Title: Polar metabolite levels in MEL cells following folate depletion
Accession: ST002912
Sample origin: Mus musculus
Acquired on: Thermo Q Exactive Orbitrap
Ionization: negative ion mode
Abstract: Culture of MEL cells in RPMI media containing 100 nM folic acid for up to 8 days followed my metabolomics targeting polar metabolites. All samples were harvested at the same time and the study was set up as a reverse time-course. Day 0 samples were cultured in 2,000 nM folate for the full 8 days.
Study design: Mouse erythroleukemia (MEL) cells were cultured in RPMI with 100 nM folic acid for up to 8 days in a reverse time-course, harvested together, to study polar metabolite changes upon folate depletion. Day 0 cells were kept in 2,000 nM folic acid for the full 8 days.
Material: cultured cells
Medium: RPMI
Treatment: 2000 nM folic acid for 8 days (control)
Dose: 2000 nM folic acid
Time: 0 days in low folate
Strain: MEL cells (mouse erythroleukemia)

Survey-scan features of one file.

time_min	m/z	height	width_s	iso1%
9.18	399.043	7.3e4	9	-
9.18	156.944	6.5e4	11	-
9.18	292.014	5.5e4	9	-
9.22	172.958	4.1e5	14	-
9.22	576.033	3.9e5	11	-
9.22	166.055	3.9e5	20	-
9.22	409.045	3.8e5	11	-
9.22	720.066	2.7e5	7	-
9.22	318.078	2.4e5	16	-
9.22	390.038	1.7e5	14	-
9.22	578.030	1.4e5	9	-
9.22	231.099	1.3e5	11	-
9.22	141.017	1.2e5	14	-
9.22	408.048	1.2e5	7	-
9.22	88.988	1.1e5	41	-
9.22	426.071	8.8e4	9	-
9.22	407.064	7.3e4	9	-
9.22	281.016	6.9e4	9	-
9.22	131.018	4.6e4	9	-
9.26	76.970	4.5e5	20	-
9.26	121.030	3.0e5	20	-
9.26	73.570	2.9e5	9	-
9.26	114.056	2.6e5	25	-
9.26	684.090	2.1e5	9	-
9.26	98.025	1.2e5	20	-
9.26	842.174	1.1e5	9	-
9.26	96.985	7.3e4	16	-
9.30	298.037	2.8e5	9	-
9.30	73.569	2.4e5	9	-
9.30	319.080	2.2e5	7	-
9.30	382.064	1.8e5	9	-
9.39	519.097	2.8e4	11	-
9.43	501.218	5.6e4	29	-
9.47	517.143	9.7e4	14	20
9.47	515.233	4.3e4	29	29
9.66	506.054	4.7e4	9	-
9.69	507.097	3.3e4	14	-
9.82	161.010	4.0e5	73	-
9.84	511.126	2.6e4	11	-
9.86	174.041	3.9e5	9	-
9.86	220.033	3.8e5	9	-
9.86	95.962	3.3e5	14	-
9.86	121.041	2.4e5	30	-
9.88	507.079	4.7e4	11	-
9.88	514.113	3.0e4	9	-
9.90	130.051	2.7e5	25	-
9.90	98.025	2.5e5	14	-
9.94	202.004	4.6e5	14	-
9.94	114.056	2.7e5	32	-
9.94	83.014	2.6e5	36	-
9.98	116.036	2.5e5	57	-
9.98	389.015	1.8e5	9	-
9.99	510.159	2.9e4	11	28
10.01	175.045	3.3e5	16	-
10.01	125.900	2.9e5	14	-
10.01	283.265	1.6e5	204	-
10.05	376.042	4.2e5	41	-
10.05	349.043	2.9e5	25	-
10.05	175.041	2.8e5	16	-
10.05	315.097	2.7e5	9	-
10.05	265.021	2.1e5	20	-
10.05	230.983	2.0e5	23	-
10.05	86.001	2.0e5	9	-
10.05	349.028	1.9e5	11	-
10.05	88.988	1.4e5	16	-
10.05	393.014	1.4e5	14	-
10.05	153.037	1.4e5	9	-
10.09	88.041	5.1e5	20	-
10.09	171.007	5.0e5	14	-
10.09	308.063	4.2e5	11	-
10.09	75.009	3.9e5	66	-
10.09	96.978	3.2e5	36	-
10.09	114.020	2.8e5	18	-
10.09	334.127	2.5e5	11	-
10.09	290.035	2.3e5	11	-
10.09	228.997	2.3e5	14	-
10.09	142.051	2.3e5	14	-
10.09	211.002	2.3e5	21	-
10.09	347.040	2.1e5	9	-
10.09	175.060	9.3e4	9	-
10.13	229.013	4.5e5	14	-
10.13	130.088	3.3e5	94	-
10.13	125.900	2.4e5	11	-
10.13	377.044	1.7e5	14	-
10.13	116.072	1.6e5	412	-
10.13	448.006	1.5e5	11	-
10.13	187.988	1.5e5	9	-
10.13	323.063	1.4e5	34	-
10.13	447.992	1.3e5	9	-
10.13	122.025	1.2e5	57	-
10.13	389.035	1.1e5	9	-
10.17	513.089	4.5e5	11	18
10.17	110.025	4.0e5	249	-
10.17	121.030	2.7e5	281	-
10.17	127.999	2.4e5	53	-
10.17	219.176	1.9e5	309	-
10.17	73.030	1.7e5	25	-
10.17	125.047	1.7e5	11	-
10.17	328.060	1.6e5	14	-
10.17	290.968	1.4e5	11	-
10.17	281.249	1.3e5	16	-
10.17	341.110	1.0e5	21	-
10.17	409.009	9.4e4	39	-
10.17	517.143	5.2e4	18	-
10.20	386.067	5.4e5	59	27
10.20	392.053	3.7e5	32	-
10.20	300.050	3.4e5	23	-
10.20	487.102	3.0e5	14	-
10.20	116.983	2.3e5	57	-
10.20	259.023	1.7e5	9	-
10.20	247.049	1.6e5	14	-
10.20	127.898	1.6e5	37	-
10.20	136.041	1.1e5	276	-
10.24	135.945	2.2e5	136	-
10.24	394.053	1.7e5	25	-
10.24	94.993	1.2e5	48	-
10.24	175.051	1.1e5	7	-
10.24	144.067	9.5e4	51	-
10.24	215.005	5.2e4	11	-
10.24	507.055	4.5e4	5	-
10.28	294.051	3.8e5	14	-
10.28	392.038	2.5e5	48	-
10.28	323.030	2.2e5	18	-
10.28	132.868	1.6e5	48	-
10.28	256.237	1.3e5	208	-
10.28	201.017	1.2e5	9	-
10.28	501.218	1.0e5	9	43
10.28	168.013	6.5e4	23	-
10.32	628.060	5.1e5	16	22
10.32	325.186	2.5e5	318	-
10.32	243.099	2.4e5	18	-
10.32	234.026	1.9e5	16	-
10.32	164.057	1.6e5	21	-
10.32	804.095	1.6e5	14	-
10.32	331.049	1.3e5	14	-
10.32	265.149	8.7e4	37	-
10.32	138.020	8.6e4	46	-
10.32	166.023	6.1e4	21	-
10.32	185.082	4.8e4	9	-
10.32	515.233	3.2e4	18	-
10.36	246.969	2.7e5	14	-
10.36	377.014	2.4e5	9	-
10.36	78.959	2.4e5	14	-
10.36	425.039	2.3e5	18	-
10.36	125.901	2.3e5	28	-
10.36	120.030	2.0e5	11	-
10.36	306.068	1.9e5	9	-
10.36	423.002	1.7e5	9	-
10.36	203.068	1.3e5	25	-
10.36	190.973	1.1e5	14	-
10.36	289.021	1.1e5	18	-
10.36	322.046	1.1e5	16	-
10.36	644.028	9.9e4	11	-
10.36	353.010	9.7e4	14	-
10.36	367.008	9.0e4	9	-
10.36	710.054	8.6e4	11	-
10.36	173.958	6.3e4	14	-
10.36	443.142	5.5e4	21	-
10.39	390.038	4.7e5	44	-
10.39	95.980	4.3e5	55	-
10.39	410.565	2.5e5	14	35
10.39	382.552	2.5e5	16	-
10.39	866.131	1.6e5	14	-
10.39	111.020	1.1e5	23	-
10.39	453.016	1.0e5	16	-
10.39	159.067	8.3e4	11	-
10.39	187.098	6.3e4	14	-
10.39	377.044	5.9e4	9	-
10.43	489.995	2.8e5	14	-
10.43	254.698	2.2e5	14	-
10.43	135.971	2.1e5	62	-
10.43	471.027	1.5e5	37	-
10.43	171.042	1.2e5	14	-
10.43	432.560	1.2e5	14	-
10.43	280.021	9.8e4	9	-
10.43	511.964	8.4e4	15	16
10.43	336.328	6.1e4	23	-
10.43	408.035	4.0e4	11	-
10.47	144.976	2.0e5	500	-
10.47	174.949	1.5e5	9	-
10.47	305.053	1.4e5	50	-
10.47	260.089	1.3e5	28	-
10.47	367.029	1.3e5	11	-
10.47	199.171	1.0e5	35	-
10.47	154.948	9.8e4	34	-
10.47	281.249	9.6e4	246	-
10.47	328.060	8.0e4	23	-
10.47	172.971	7.3e4	34	-
10.47	172.026	7.1e4	21	-
10.47	269.249	5.9e4	11	-
10.47	166.044	5.5e4	18	-
10.47	410.029	4.9e4	11	-
10.47	166.015	3.6e4	14	-
10.51	131.024	1.2e5	34	-
10.51	367.077	1.0e5	21	-
10.51	295.071	9.7e4	16	-
10.51	217.017	8.8e4	32	-
10.51	169.099	7.4e4	41	-
10.51	129.092	6.3e4	23	-
10.51	293.998	6.2e4	25	-
